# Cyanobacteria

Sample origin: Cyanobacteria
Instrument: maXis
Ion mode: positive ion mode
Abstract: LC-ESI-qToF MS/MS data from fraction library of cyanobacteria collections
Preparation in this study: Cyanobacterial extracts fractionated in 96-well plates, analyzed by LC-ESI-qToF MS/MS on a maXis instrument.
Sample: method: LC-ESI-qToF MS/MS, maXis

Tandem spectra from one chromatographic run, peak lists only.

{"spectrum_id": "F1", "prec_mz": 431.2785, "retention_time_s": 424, "mz_values": [133.0877,189.0533,226.9557,337.1544,353.1604,405.8035,411.1857,428.3934,429.1885,431.2740], "intensity_values": [4.6,4.2,6.8,4.0,4.0,4.4,4.4,5.1,4.7,100.0]}

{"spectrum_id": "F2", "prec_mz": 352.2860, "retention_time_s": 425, "mz_values": [109.0625,112.1112,140.1067,141.1295,158.1171,159.1201,177.1618,281.8820,300.9156,352.2847], "intensity_values": [5.9,19.1,30.6,5.9,52.3,9.3,7.9,5.9,6.7,100.0]}

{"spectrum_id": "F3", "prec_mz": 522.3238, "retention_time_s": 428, "mz_values": [159.0380,233.1533,285.3310,288.2343,420.7088,440.2447,441.2480,442.2337,519.8727,522.3224], "intensity_values": [8.9,13.0,12.4,11.7,10.7,100.0,34.2,11.6,9.1,48.3]}

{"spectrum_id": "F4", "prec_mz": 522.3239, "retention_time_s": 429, "mz_values": [204.1370,233.1536,440.2441,441.2488,442.2446,522.3266], "intensity_values": [5.6,5.9,100.0,27.0,8.8,26.8]}

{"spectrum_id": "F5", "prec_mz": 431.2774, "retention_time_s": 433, "mz_values": [109.1083,158.9635,173.0954,226.9536,302.2051,410.1902,428.7402,429.2911,429.3191,431.2752], "intensity_values": [7.3,9.0,6.5,18.2,9.7,6.8,8.3,11.9,16.5,100.0]}

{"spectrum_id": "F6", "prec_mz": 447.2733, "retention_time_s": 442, "mz_values": [165.0548,233.1196,245.1154,247.0983,248.0877,280.0901,296.1766,297.1536,306.1896,447.2699], "intensity_values": [6.3,6.0,10.5,6.6,6.0,6.0,7.3,6.3,7.5,100.0]}

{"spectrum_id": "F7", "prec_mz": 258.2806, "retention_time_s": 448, "mz_values": [97.9909,113.0725,165.1670,174.9667,225.1985,233.0583,237.8929,256.2622,256.2953,258.2787], "intensity_values": [5.3,6.5,5.7,5.5,5.1,6.7,5.6,7.5,8.6,100.0]}

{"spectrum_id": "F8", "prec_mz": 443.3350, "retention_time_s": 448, "mz_values": [131.0813,136.0541,164.0817,167.1476,220.1053,237.0005,249.1165,365.1878,429.2537,443.3322], "intensity_values": [11.8,13.6,12.4,12.1,12.7,11.2,10.9,11.8,11.2,100.0]}

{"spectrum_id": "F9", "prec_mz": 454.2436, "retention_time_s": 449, "mz_values": [166.9626,224.9152,248.1565,260.1976,269.1829,287.0679,358.8342,385.2435,407.2171,454.2408], "intensity_values": [6.3,5.8,5.8,6.5,6.0,5.8,5.6,7.8,11.3,100.0]}

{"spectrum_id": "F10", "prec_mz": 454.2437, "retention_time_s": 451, "mz_values": [171.1187,254.7499,259.1270,267.2115,304.1897,321.2347,361.1800,371.1649,407.2173,454.2424], "intensity_values": [1.9,1.8,2.7,1.6,2.4,2.0,2.0,2.0,2.0,100.0]}

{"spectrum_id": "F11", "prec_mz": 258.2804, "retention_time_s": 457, "mz_values": [105.0695,119.0863,145.1040,161.1322,173.1293,175.1517,201.1633,203.1438,256.2640,258.2798], "intensity_values": [13.7,19.1,13.9,9.9,10.0,15.1,10.6,9.7,14.2,100.0]}

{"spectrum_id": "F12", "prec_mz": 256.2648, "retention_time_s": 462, "mz_values": [103.9534,111.9938,139.0891,187.8619,188.0939,191.1415,195.9120,209.1548,236.9397,256.2625], "intensity_values": [6.4,6.8,6.5,5.5,6.1,7.3,5.1,6.4,5.1,100.0]}

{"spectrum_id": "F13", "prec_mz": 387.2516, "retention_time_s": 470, "mz_values": [217.1177,257.1493,258.1593,259.1638,299.1611,300.1645,369.2397,370.2468,385.2379,387.2476], "intensity_values": [25.6,10.1,62.5,19.8,100.0,13.5,15.0,13.9,10.7,55.6]}

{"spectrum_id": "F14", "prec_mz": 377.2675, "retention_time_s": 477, "mz_values": [95.8906,121.0676,131.0932,135.0837,173.1267,203.1458,291.1566,330.0083,367.6734,377.2687], "intensity_values": [8.6,11.2,10.1,8.8,9.6,8.1,11.0,7.9,8.1,100.0]}

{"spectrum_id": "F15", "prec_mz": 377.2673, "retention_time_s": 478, "mz_values": [105.0709,115.1102,119.0871,173.1448,189.1270,215.1795,217.1215,315.2323,329.2424,377.2663], "intensity_values": [5.2,8.6,5.5,5.2,5.9,8.9,6.8,18.3,9.5,100.0]}

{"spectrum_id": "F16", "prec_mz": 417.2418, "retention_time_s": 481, "mz_values": [177.0877,201.1252,219.0974,248.1037,280.1937,281.0973,322.8773,350.8902,369.2357,417.2405], "intensity_values": [8.3,8.3,8.7,10.5,8.7,8.5,8.5,8.7,10.7,100.0]}

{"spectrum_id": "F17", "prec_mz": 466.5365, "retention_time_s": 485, "mz_values": [294.1494,357.0389,357.1743,364.1928,366.2207,401.2677,447.2943,448.2817,451.3162,466.5338], "intensity_values": [5.4,4.7,4.4,5.9,4.2,9.5,5.1,4.7,7.4,100.0]}

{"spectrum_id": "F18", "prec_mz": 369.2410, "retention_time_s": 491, "mz_values": [111.1318,134.1066,141.0677,180.0847,219.8753,268.2659,283.1157,286.3027,287.7729,369.2393], "intensity_values": [7.4,8.1,8.3,7.1,7.8,7.8,7.6,7.3,6.5,100.0]}

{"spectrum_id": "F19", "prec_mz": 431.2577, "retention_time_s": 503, "mz_values": [149.1299,223.0926,226.9513,227.9555,229.1590,239.1541,270.1738,307.3578,429.2562,431.2559], "intensity_values": [6.2,6.5,26.4,9.3,6.2,5.6,5.9,6.1,6.4,100.0]}

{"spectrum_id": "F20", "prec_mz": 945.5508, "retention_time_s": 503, "mz_values": [357.1328,386.3058,397.1740,415.2791,416.2808,553.2570,554.2595,555.2579,556.2630,572.2881], "intensity_values": [6.4,6.6,6.9,84.8,38.9,100.0,48.3,8.9,11.6,6.9]}

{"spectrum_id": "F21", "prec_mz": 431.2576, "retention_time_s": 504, "mz_values": [120.9756,167.0916,202.9327,226.9513,228.9573,339.8022,428.3033,431.2575], "intensity_values": [5.5,6.6,4.7,4.6,5.6,4.8,6.6,100.0]}

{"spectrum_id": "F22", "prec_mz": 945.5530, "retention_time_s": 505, "mz_values": [123.0863,231.1338,378.0651,415.2828,416.2888,417.2938,553.2544,554.2642,554.8778,555.2652], "intensity_values": [6.4,6.4,6.8,92.6,27.0,22.7,100.0,50.9,7.4,9.5]}

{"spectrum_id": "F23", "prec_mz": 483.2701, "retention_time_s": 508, "mz_values": [264.0873,273.1916,288.2042,370.8741,415.2803,415.3755,416.2299,416.2795,480.5564,481.5416], "intensity_values": [6.4,7.6,7.9,6.7,100.0,6.7,6.4,44.2,11.8,6.4]}

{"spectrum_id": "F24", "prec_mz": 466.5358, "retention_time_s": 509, "mz_values": [99.0520,201.1618,207.0418,215.0506,216.1728,242.2850,368.1042,407.7584,458.7031,466.5331], "intensity_values": [5.9,5.2,5.5,5.3,7.8,5.6,5.7,6.0,5.9,100.0]}

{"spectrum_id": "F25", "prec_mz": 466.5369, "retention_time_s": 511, "mz_values": [100.0751,193.1948,239.0406,259.2427,323.2715,364.3497,392.2912,423.1502,464.2155,466.5352], "intensity_values": [7.3,6.6,4.9,5.6,5.6,6.0,5.6,8.4,5.1,100.0]}

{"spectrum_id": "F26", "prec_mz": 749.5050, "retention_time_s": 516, "mz_values": [383.2528,384.2549,390.2077,391.2812,392.2835,416.2830,709.3871,710.3882,711.3856,749.5034], "intensity_values": [30.2,5.9,4.5,100.0,24.7,4.2,5.7,4.7,4.0,12.5]}

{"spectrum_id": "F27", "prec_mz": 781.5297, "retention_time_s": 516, "mz_values": [184.0732,288.2019,383.2604,391.2808,392.2881,415.2823,416.2852,417.2905,781.5214], "intensity_values": [4.9,4.0,3.5,30.7,8.6,100.0,29.6,6.5,7.8]}

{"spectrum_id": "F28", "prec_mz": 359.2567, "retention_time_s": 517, "mz_values": [97.1046,119.0862,159.1185,161.1321,187.1452,233.1931,234.1953,311.2347,329.2456,359.2542], "intensity_values": [9.5,14.0,9.5,19.8,11.6,22.7,12.0,20.6,35.2,100.0]}

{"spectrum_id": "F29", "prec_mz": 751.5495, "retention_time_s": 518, "mz_values": [383.2538,384.2570,391.2816,392.2835,393.2850], "intensity_values": [42.8,12.0,100.0,32.6,6.5]}

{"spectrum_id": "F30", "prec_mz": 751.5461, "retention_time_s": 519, "mz_values": [383.2556,384.2583,385.2564,391.2817,392.2849,393.2854,749.5004], "intensity_values": [41.7,9.5,5.1,100.0,24.9,4.2,3.4]}

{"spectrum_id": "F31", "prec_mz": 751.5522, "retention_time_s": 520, "mz_values": [177.0293,226.9546,256.1779,383.2570,384.2573,391.2812,392.2846,393.2900,711.3933,749.5020], "intensity_values": [6.8,7.9,6.9,64.8,19.7,100.0,32.7,7.9,9.9,7.2]}

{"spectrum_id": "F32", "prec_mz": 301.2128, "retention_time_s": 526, "mz_values": [95.0853,182.1582,212.7510,235.1265,240.2385,247.2076,257.2503,258.2514,259.2540,301.2120], "intensity_values": [6.4,7.1,7.2,6.8,6.8,8.4,21.3,22.7,12.4,100.0]}

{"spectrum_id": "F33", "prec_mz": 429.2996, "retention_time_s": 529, "mz_values": [170.0295,226.9496,295.2083,327.8531,359.0270,359.2592,385.7114,427.3083,427.3361,429.2977], "intensity_values": [2.0,11.1,1.9,2.0,2.0,5.1,2.3,2.3,6.7,100.0]}

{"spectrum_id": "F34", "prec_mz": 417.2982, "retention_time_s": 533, "mz_values": [118.9698,139.0421,151.0557,160.1314,277.6969,283.1863,297.6923,373.2647,415.2793,417.2962], "intensity_values": [4.8,5.4,5.6,4.9,6.3,5.2,4.8,6.9,47.7,100.0]}

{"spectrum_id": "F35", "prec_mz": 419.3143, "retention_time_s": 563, "mz_values": [121.0979,136.0450,143.1366,144.0811,145.9396,274.1955,309.2394,374.6547,417.2856,419.3126], "intensity_values": [6.3,6.6,5.1,6.6,5.6,6.3,6.3,6.4,9.2,100.0]}

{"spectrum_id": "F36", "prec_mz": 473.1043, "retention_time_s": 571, "mz_values": [116.0533,128.1428,172.1160,286.0338,471.1052,471.3353,473.1040], "intensity_values": [7.1,3.1,15.3,5.5,100.0,3.0,62.7]}

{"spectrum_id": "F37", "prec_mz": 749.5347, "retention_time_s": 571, "mz_values": [195.0022,288.9292,297.1914,313.2127,549.3957,549.4937,709.3774,711.3799,712.3890,749.5278], "intensity_values": [9.1,9.6,11.0,11.8,10.2,9.0,34.7,17.1,10.2,100.0]}

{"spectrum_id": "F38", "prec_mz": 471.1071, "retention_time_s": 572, "mz_values": [116.0546,172.1162,173.1183,270.0217,286.0394,288.0288,467.5344,468.5404,469.5424,471.1049], "intensity_values": [3.2,13.2,1.6,1.5,2.8,1.9,2.3,6.2,2.7,100.0]}

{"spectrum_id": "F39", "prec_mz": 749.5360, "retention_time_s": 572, "mz_values": [217.1190,226.9437,353.1005,398.2850,407.3124,425.2971,709.3815,710.3716,711.3727,749.5266], "intensity_values": [12.3,16.7,12.3,12.6,12.6,14.4,42.7,22.6,21.2,100.0]}

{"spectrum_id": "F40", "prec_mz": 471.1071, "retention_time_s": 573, "mz_values": [116.0517,128.1442,172.1166,173.1221,268.0232,286.0350,467.5399,468.5393,469.5435,471.1041], "intensity_values": [4.5,2.8,18.8,2.2,2.6,5.7,2.5,10.7,3.5,100.0]}

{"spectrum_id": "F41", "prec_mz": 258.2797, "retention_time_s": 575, "mz_values": [115.0750,183.1829,197.9424,219.0969,234.8974,237.0774,248.8341,256.2630,256.2975,258.2798], "intensity_values": [7.1,8.1,7.1,7.0,8.1,6.3,7.0,75.8,13.9,100.0]}

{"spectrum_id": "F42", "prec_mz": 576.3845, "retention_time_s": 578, "mz_values": [226.9526,358.2766,439.2667,531.0725,533.8925,573.3962,573.8715,573.9084,574.4096,576.3846], "intensity_values": [4.7,5.3,7.3,5.5,5.9,8.1,5.5,8.2,10.5,100.0]}

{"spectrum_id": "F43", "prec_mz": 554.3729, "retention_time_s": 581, "mz_values": [109.0999,163.0742,216.9345,226.9495,228.9632,235.1329,346.8753,420.7986,434.7903,554.3712], "intensity_values": [7.5,9.4,8.8,7.9,7.4,8.5,10.8,7.5,7.7,100.0]}

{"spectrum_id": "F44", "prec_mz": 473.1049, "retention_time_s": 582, "mz_values": [109.1062,116.0526,116.0745,172.1182,197.0254,268.0225,270.0244,471.1064,471.3242,473.1043], "intensity_values": [7.3,15.2,8.0,28.3,6.6,6.7,7.2,100.0,10.6,94.0]}

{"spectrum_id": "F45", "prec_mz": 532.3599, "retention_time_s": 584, "mz_values": [166.0924,226.9538,227.9677,232.1244,395.7358,521.3657,529.3752,530.3736,530.5274,532.3572], "intensity_values": [5.5,10.7,7.3,5.8,5.1,9.9,5.3,6.6,35.2,100.0]}

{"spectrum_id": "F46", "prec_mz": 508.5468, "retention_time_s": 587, "mz_values": [177.1204,184.8895,226.9603,256.2614,285.3072,296.2417,329.2382,373.2188,442.8699,508.5483], "intensity_values": [7.7,17.7,8.4,9.8,7.9,10.5,12.2,10.5,7.9,100.0]}

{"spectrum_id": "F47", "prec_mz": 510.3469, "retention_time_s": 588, "mz_values": [256.2608,276.1471,440.1600,471.7878,487.8351,499.3538,500.3594,500.8537,508.5441,510.3461], "intensity_values": [11.4,7.2,7.0,10.4,7.6,7.0,7.5,7.2,100.0,80.6]}

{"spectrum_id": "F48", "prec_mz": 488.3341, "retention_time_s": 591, "mz_values": [166.0871,184.8870,226.9504,307.2253,341.3742,379.8085,383.9585,485.3486,486.4539,488.3332], "intensity_values": [8.2,7.5,6.5,7.5,6.8,7.2,7.9,10.0,8.6,100.0]}

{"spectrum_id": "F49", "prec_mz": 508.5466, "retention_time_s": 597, "mz_values": [227.1238,228.1147,256.2629,284.2959,298.3044,345.8567,469.0470,471.0988,497.8475,508.5432], "intensity_values": [4.8,4.7,19.8,9.0,4.4,4.4,6.1,5.3,5.0,100.0]}

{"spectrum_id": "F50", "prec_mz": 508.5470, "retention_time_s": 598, "mz_values": [158.9714,226.9528,256.2594,284.2934,306.8953,353.3667,361.7966,368.4519,463.1429,508.5449], "intensity_values": [6.0,6.2,10.2,11.3,6.1,4.8,5.0,6.9,4.2,100.0]}

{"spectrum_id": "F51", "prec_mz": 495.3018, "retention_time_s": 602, "mz_values": [226.9523,288.9266,300.2192,352.7014,362.9228,375.7974,438.8509,492.5490,493.5527,495.3010], "intensity_values": [9.4,1.5,1.1,1.2,1.1,1.2,1.1,4.8,2.2,100.0]}

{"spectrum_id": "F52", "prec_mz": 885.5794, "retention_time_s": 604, "mz_values": [226.9528,320.8590,410.4692,413.2674,414.2708,415.2647,495.2995,496.3018,497.3083,497.3560], "intensity_values": [13.0,10.0,10.3,41.4,15.2,9.9,100.0,40.3,10.2,10.9]}

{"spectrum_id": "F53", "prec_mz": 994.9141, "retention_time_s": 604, "mz_values": [226.9520,269.9487,482.5540,515.7616,522.5995,523.6008,524.6187,651.5541,792.8125,994.9113], "intensity_values": [13.9,7.4,8.3,7.0,100.0,43.0,12.3,7.7,8.0,10.6]}

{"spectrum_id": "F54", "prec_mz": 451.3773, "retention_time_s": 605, "mz_values": [188.9741,307.2217,355.2958,381.2920,382.3065,413.2671,414.2723,437.3088,449.3133,451.3763], "intensity_values": [1.9,2.0,2.0,2.5,2.7,16.5,4.1,2.1,3.1,100.0]}

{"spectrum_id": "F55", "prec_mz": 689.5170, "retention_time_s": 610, "mz_values": [216.9228,226.9481,263.1342,347.1794,420.9001,486.2893,523.6050,686.7599,687.5005,689.5150], "intensity_values": [8.5,16.9,11.9,11.0,8.1,8.7,9.7,9.3,8.3,100.0]}

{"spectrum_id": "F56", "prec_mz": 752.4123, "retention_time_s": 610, "mz_values": [146.9818,147.9873,226.9518,513.3990,577.5079,695.3340,709.3803,710.3807,711.3818,712.3871], "intensity_values": [10.3,10.5,13.3,10.9,11.6,10.7,100.0,43.2,71.1,26.5]}

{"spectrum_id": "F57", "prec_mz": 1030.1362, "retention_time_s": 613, "mz_values": [226.9551,227.0127,508.5401,522.5947,522.7123,523.5978,563.1825,760.7658,905.1118,1008.2429], "intensity_values": [24.3,8.4,10.7,100.0,8.2,46.9,7.7,7.5,7.9,7.5]}

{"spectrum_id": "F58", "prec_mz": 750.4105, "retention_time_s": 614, "mz_values": [158.9722,243.9422,388.8496,413.2654,567.9016,577.5229,709.3788,710.3807,711.3704,712.3788], "intensity_values": [9.2,9.4,16.8,11.2,9.8,9.8,100.0,61.7,67.9,19.6]}

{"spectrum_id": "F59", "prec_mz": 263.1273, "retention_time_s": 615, "mz_values": [129.0050,153.9070,180.9488,194.8606,208.1344,214.0711,215.8950,261.0334,261.1311,263.1254], "intensity_values": [10.3,9.2,7.2,9.6,8.5,9.4,7.7,7.2,54.5,100.0]}

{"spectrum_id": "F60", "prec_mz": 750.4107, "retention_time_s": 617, "mz_values": [158.9593,226.9552,314.2137,695.3372,709.2491,709.3776,710.3774,711.3828,712.3778,713.3890], "intensity_values": [12.2,16.8,10.8,11.2,11.4,100.0,45.1,24.8,26.1,15.9]}

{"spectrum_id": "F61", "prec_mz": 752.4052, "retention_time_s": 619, "mz_values": [158.9656,226.9489,264.9004,430.9037,693.1023,709.3804,710.3816,711.3796,712.3892,713.3912], "intensity_values": [16.0,24.5,10.7,16.7,11.3,100.0,49.2,56.2,25.7,11.9]}

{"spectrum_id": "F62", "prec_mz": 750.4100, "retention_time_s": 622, "mz_values": [158.9600,226.9546,328.8301,447.8967,693.3420,709.3803,710.3798,711.3780,712.3765,734.3570], "intensity_values": [14.2,32.9,10.5,12.3,15.4,100.0,51.1,41.3,36.5,10.3]}

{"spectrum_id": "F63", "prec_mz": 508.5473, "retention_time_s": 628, "mz_values": [248.9478,256.2709,284.2919,285.2954,306.8925,306.9253,449.3104,471.8013,506.5212,508.5462], "intensity_values": [4.4,7.8,10.6,8.1,5.2,5.1,4.2,5.1,4.2,100.0]}

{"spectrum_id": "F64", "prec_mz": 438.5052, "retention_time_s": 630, "mz_values": [214.2592,253.8677,301.1992,328.2428,383.3233,423.2808,438.5054], "intensity_values": [10.5,4.9,5.3,4.3,5.8,3.8,100.0]}

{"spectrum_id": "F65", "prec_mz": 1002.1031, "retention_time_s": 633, "mz_values": [226.9503,242.9395,378.9131,454.3873,494.5681,495.5710,496.5709,522.5915,572.7122,691.7085], "intensity_values": [9.8,8.7,9.8,7.3,100.0,37.6,13.6,9.5,8.8,7.9]}

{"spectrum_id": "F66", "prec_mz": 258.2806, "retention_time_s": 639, "mz_values": [156.8913,178.9922,188.9846,189.9845,215.8916,235.0925,241.1396,256.2568,256.2976,258.2776], "intensity_values": [8.0,12.2,6.6,6.6,7.2,6.3,6.1,6.3,18.0,100.0]}

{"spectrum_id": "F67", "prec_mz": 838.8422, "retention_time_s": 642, "mz_values": [158.9638,226.9527,362.9304,430.9164,441.3056,498.8982,566.8882,634.8747,702.8636,703.8754], "intensity_values": [11.3,100.0,14.6,33.7,10.0,18.8,31.3,13.6,45.0,11.2]}

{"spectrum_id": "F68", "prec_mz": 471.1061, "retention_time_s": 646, "mz_values": [116.0573,158.9702,172.1157,262.9019,268.0254,306.9113,360.8774,468.5410,469.5242,471.1038], "intensity_values": [10.4,10.0,33.6,10.2,9.0,10.9,9.0,25.8,9.4,100.0]}

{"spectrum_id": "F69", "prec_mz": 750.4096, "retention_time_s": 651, "mz_values": [158.9662,226.9514,294.9387,695.3408,709.3806,710.3805,711.3792,712.3748,746.8535,747.8635], "intensity_values": [13.7,12.4,11.4,10.6,100.0,56.2,52.6,25.3,12.6,11.2]}

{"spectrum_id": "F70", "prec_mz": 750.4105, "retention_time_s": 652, "mz_values": [226.9547,245.9428,494.5568,693.3590,694.3558,709.3807,710.3819,711.3826,712.3812,746.8560], "intensity_values": [10.7,8.7,8.4,10.5,20.1,100.0,39.8,31.7,17.7,13.9]}

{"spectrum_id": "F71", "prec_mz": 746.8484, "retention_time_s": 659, "mz_values": [226.9487,282.3229,320.8630,494.5695,514.8740,693.3561,709.3808,710.3802,711.3755,746.8487], "intensity_values": [19.4,8.0,10.3,14.5,8.4,19.7,100.0,37.5,31.6,20.1]}

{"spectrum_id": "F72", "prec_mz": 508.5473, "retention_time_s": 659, "mz_values": [242.2866,256.2634,284.2946,336.2375,405.1340,430.9221,485.9156,506.5481,506.5636,508.5482], "intensity_values": [9.6,28.5,16.3,11.2,9.2,11.4,12.6,18.3,12.0,100.0]}

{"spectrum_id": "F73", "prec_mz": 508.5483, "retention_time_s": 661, "mz_values": [166.0896,172.1120,238.9016,242.2480,294.0229,306.8968,387.1120,465.3214,506.5642,508.5441], "intensity_values": [6.8,7.0,6.7,6.8,6.7,14.7,6.5,6.7,19.4,100.0]}

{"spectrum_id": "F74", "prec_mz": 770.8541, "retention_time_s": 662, "mz_values": [158.9644,203.0293,226.9535,294.9416,362.9203,430.9127,498.8994,499.9189,566.8871,634.8804], "intensity_values": [15.8,9.7,100.0,10.2,15.5,28.1,27.1,10.9,21.3,15.8]}

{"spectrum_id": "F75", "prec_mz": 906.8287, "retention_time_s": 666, "mz_values": [158.9597,226.9522,362.9239,430.9176,566.8953,634.8758,635.8882,702.8607,770.8520,838.8542], "intensity_values": [15.3,100.0,29.9,12.0,16.5,34.0,14.1,33.2,43.4,12.2]}

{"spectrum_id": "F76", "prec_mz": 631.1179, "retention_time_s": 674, "mz_values": [158.9649,226.9508,252.8699,319.9341,362.9283,430.9128,498.8998,566.8890,628.3853,631.1119], "intensity_values": [39.5,100.0,10.2,9.6,23.0,34.8,11.1,14.5,14.7,75.9]}

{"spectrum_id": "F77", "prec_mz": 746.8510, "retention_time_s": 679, "mz_values": [226.9498,236.1316,430.9242,494.5540,494.5945,537.3194,653.3004,709.3768,710.3842,711.3779], "intensity_values": [31.4,12.0,15.7,12.7,14.1,13.0,14.8,100.0,45.0,26.8]}

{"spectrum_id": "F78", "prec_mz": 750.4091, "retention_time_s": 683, "mz_values": [226.9529,447.8985,494.5670,495.5675,709.3788,710.3818,711.3798,712.3771,747.8378,750.4008], "intensity_values": [12.2,11.6,17.6,11.0,100.0,46.0,44.8,12.9,21.5,11.0]}

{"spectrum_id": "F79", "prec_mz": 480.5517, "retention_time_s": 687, "mz_values": [229.2007,258.2939,284.2957,344.1701,349.2360,395.6672,439.2828,468.8821,477.2802,480.5482], "intensity_values": [6.3,4.8,5.8,4.4,5.3,7.7,4.9,5.5,4.6,100.0]}

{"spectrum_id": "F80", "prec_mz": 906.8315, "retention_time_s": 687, "mz_values": [158.9650,226.9504,362.9339,494.5730,538.2545,565.2412,566.8878,634.8745,702.8576,904.5850], "intensity_values": [23.8,100.0,36.8,16.5,17.5,16.7,19.5,35.0,17.5,21.3]}

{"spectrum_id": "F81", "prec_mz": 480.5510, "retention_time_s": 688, "mz_values": [198.2226,200.1129,344.2295,438.4611,441.1373,441.3004,442.2901,444.2949,478.5424,480.5484], "intensity_values": [5.3,6.7,5.3,6.3,9.6,5.6,6.3,7.4,5.3,100.0]}

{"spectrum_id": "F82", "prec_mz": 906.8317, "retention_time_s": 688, "mz_values": [226.9520,362.9225,538.2565,565.2430,626.2678,634.8768,702.8631,770.8505,903.5505,904.5632], "intensity_values": [100.0,15.2,18.5,20.8,17.3,17.6,16.1,17.9,34.7,23.9]}

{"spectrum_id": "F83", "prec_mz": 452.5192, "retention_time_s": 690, "mz_values": [158.9629,242.2825,256.2677,259.0353,261.0338,262.0252,382.3110,452.5198], "intensity_values": [11.6,6.0,5.2,4.0,5.3,6.8,5.3,100.0]}

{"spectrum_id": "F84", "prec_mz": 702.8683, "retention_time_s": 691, "mz_values": [158.9621,226.9525,294.9427,362.9246,430.9152,432.9217,494.5679,498.9046,566.8905,567.9100], "intensity_values": [17.3,40.9,7.0,19.3,100.0,5.9,6.3,18.8,29.6,5.7]}

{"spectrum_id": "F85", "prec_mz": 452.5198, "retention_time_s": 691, "mz_values": [184.8843,205.1961,234.9559,246.0889,259.0148,261.0174,370.8112,385.1761,452.5184], "intensity_values": [5.4,5.4,5.8,5.8,6.7,6.0,4.6,5.4,100.0]}

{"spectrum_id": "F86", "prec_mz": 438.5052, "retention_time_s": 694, "mz_values": [120.9911,172.1127,185.8954,371.1164,371.1608,436.4857,438.5038], "intensity_values": [6.5,4.6,5.1,5.1,9.3,5.1,100.0]}

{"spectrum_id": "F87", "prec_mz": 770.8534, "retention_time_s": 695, "mz_values": [158.9624,226.9509,226.9865,362.9290,430.9111,498.9014,499.9077,566.8841,634.8709,702.8650], "intensity_values": [37.6,100.0,10.4,30.7,52.3,72.9,13.4,41.0,34.3,17.1]}

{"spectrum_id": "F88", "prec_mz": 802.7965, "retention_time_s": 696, "mz_values": [158.9617,226.9510,227.9538,430.9130,498.8975,500.9196,530.8425,566.8886,567.8862,799.5363], "intensity_values": [15.6,100.0,13.0,29.8,30.4,11.1,12.3,20.0,15.0,12.1]}

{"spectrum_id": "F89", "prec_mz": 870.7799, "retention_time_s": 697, "mz_values": [151.1513,161.9778,226.9504,362.9286,430.9075,494.5620,504.7896,566.8810,566.8911,868.5536], "intensity_values": [10.4,9.2,100.0,11.2,40.8,20.0,9.6,18.1,18.5,14.4]}

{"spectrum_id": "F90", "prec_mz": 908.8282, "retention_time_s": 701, "mz_values": [158.9655,226.9523,362.9329,430.9152,494.5548,566.8811,634.8810,702.8669,770.8533,904.5657], "intensity_values": [13.9,100.0,36.4,22.9,18.1,16.6,32.5,22.4,28.3,31.1]}

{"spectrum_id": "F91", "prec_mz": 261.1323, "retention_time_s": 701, "mz_values": [59.0783,135.0954,220.1477,259.1304,259.2860,261.1303], "intensity_values": [10.8,7.8,9.3,8.0,5.2,100.0]}

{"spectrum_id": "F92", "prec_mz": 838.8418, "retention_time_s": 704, "mz_values": [158.9611,226.9521,294.9397,362.9283,430.9128,498.9072,566.8910,634.8782,702.8596,703.8560], "intensity_values": [13.5,100.0,22.9,22.2,35.8,22.4,29.9,28.2,11.9,10.0]}

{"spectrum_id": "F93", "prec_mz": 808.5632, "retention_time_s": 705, "mz_values": [146.1171,147.1183,158.9628,226.9540,234.9957,243.9393,354.8984,362.9233,430.9130,676.8808], "intensity_values": [100.0,11.7,6.3,12.5,4.7,4.2,4.6,5.6,6.7,4.5]}

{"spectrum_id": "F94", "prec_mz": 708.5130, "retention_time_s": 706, "mz_values": [226.9519,439.2057,495.2657,496.2686,551.3274,552.3298,607.3880,663.4509,664.4598,708.5079], "intensity_values": [20.2,51.6,100.0,37.5,40.9,16.8,32.4,61.4,39.6,86.9]}

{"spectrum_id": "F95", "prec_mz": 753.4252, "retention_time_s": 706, "mz_values": [226.9501,685.4343,686.4377,688.4314,695.3437,709.3831,710.3819,711.3929,750.5785,753.4232], "intensity_values": [19.9,100.0,54.0,11.4,9.9,18.7,13.2,17.2,9.9,15.2]}

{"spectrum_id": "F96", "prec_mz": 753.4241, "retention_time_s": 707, "mz_values": [226.9519,362.9133,685.4342,686.4362,687.4346,688.4557,709.3704,711.3795,749.5041,753.4171], "intensity_values": [8.5,7.0,100.0,57.0,14.8,8.9,8.2,7.3,5.9,10.7]}

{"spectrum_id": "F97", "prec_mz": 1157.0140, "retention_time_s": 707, "mz_values": [226.9498,490.4582,494.5637,495.5673,496.5690,498.9005,499.9139,1157.0184], "intensity_values": [7.8,3.1,100.0,43.6,10.2,3.6,3.1,5.6]}

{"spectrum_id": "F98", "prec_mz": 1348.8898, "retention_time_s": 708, "mz_values": [226.9510,430.9111,540.9210,685.4361,686.4388,687.4402,688.4529,703.4444,1348.8899], "intensity_values": [11.0,3.3,3.5,100.0,59.6,12.0,5.1,3.1,13.2]}

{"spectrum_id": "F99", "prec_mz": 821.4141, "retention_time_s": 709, "mz_values": [158.9629,161.1094,226.9502,430.9106,515.8788,685.4385,686.4385,687.4484,817.6501,819.4495], "intensity_values": [7.9,7.8,13.8,7.9,10.0,100.0,51.8,19.5,6.8,7.1]}

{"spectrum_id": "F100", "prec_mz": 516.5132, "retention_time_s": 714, "mz_values": [227.9526,242.9240,243.0139,243.9352,296.6740,381.2995,447.9236,473.2984,514.5663,516.5089], "intensity_values": [12.7,8.7,6.5,6.5,7.1,8.3,8.7,7.1,10.6,100.0]}

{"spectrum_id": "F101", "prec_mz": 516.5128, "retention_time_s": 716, "mz_values": [107.9697,158.9645,318.7879,336.8582,378.9008,482.2898,513.5156,514.5316,514.8154,516.5074], "intensity_values": [8.7,8.5,7.1,7.3,8.7,8.1,6.9,18.2,7.7,100.0]}

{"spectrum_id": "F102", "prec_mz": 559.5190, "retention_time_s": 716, "mz_values": [158.9582,226.9479,232.9099,330.8351,350.1743,516.5093,517.5194,556.4803,557.4551,559.5157], "intensity_values": [8.3,11.2,9.2,8.5,8.8,7.9,11.8,9.6,10.7,100.0]}

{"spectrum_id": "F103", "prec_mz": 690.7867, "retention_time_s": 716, "mz_values": [139.1525,216.9208,226.9527,280.0168,686.4393,687.4418,688.4413,690.7787], "intensity_values": [3.3,4.1,3.0,3.2,19.0,100.0,35.7,8.0]}

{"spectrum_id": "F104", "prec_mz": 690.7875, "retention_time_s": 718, "mz_values": [158.9673,200.9583,349.3178,430.9051,554.3884,686.4342,686.7947,687.4389,688.4415,690.7791], "intensity_values": [9.1,4.6,4.3,5.5,4.6,15.0,4.1,100.0,28.2,13.3]}

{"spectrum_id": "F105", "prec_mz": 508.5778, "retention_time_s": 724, "mz_values": [158.9629,170.9634,256.2672,257.2699,352.7947,412.5034,441.3141,464.5204,506.5717,508.5778], "intensity_values": [9.6,8.6,9.4,8.4,8.6,8.6,9.4,9.7,9.0,100.0]}

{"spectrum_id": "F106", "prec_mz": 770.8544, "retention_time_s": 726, "mz_values": [158.9677,195.0008,226.9522,362.9218,363.9225,430.9157,498.9017,566.8928,634.8729,767.7711], "intensity_values": [18.7,14.0,100.0,10.5,10.5,41.2,36.4,38.4,22.8,8.6]}

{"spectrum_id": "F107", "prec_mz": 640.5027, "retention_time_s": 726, "mz_values": [226.9536,255.2458,257.1943,273.1854,319.2258,362.9220,383.2514,431.3586,521.5988,640.4990], "intensity_values": [29.4,15.6,15.2,15.6,17.8,16.0,100.0,17.1,15.6,56.5]}

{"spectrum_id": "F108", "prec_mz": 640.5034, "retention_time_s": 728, "mz_values": [158.9627,226.9536,227.0969,256.1892,340.3490,383.2587,447.9276,577.8677,638.6903,640.4972], "intensity_values": [13.7,25.1,15.4,13.7,14.0,28.3,15.2,13.7,20.4,100.0]}

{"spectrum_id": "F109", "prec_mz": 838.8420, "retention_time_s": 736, "mz_values": [158.9659,226.9510,294.9416,362.9299,430.9146,566.8899,567.8959,634.8764,702.8651,770.8407], "intensity_values": [22.4,100.0,16.8,35.4,28.7,25.0,17.9,15.0,40.3,13.8]}

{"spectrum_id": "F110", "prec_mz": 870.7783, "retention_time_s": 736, "mz_values": [90.9759,158.9651,226.9523,295.9380,362.9296,430.9170,467.5267,566.8828,591.2767,676.7219], "intensity_values": [12.1,33.9,100.0,10.8,27.9,33.9,11.7,21.5,13.3,11.0]}

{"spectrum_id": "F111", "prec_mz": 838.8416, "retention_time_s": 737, "mz_values": [158.9642,226.9511,294.9372,362.9257,430.9184,566.8877,634.8832,702.8611,703.8558,770.8484], "intensity_values": [21.2,100.0,6.2,16.1,22.8,24.5,12.6,29.3,6.3,7.2]}

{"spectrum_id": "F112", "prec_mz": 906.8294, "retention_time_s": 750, "mz_values": [226.9521,362.9263,430.9142,498.8961,566.8873,581.2143,631.2498,634.8718,635.8768,702.8556], "intensity_values": [100.0,33.4,24.7,17.9,17.0,23.4,35.5,34.2,14.4,27.9]}
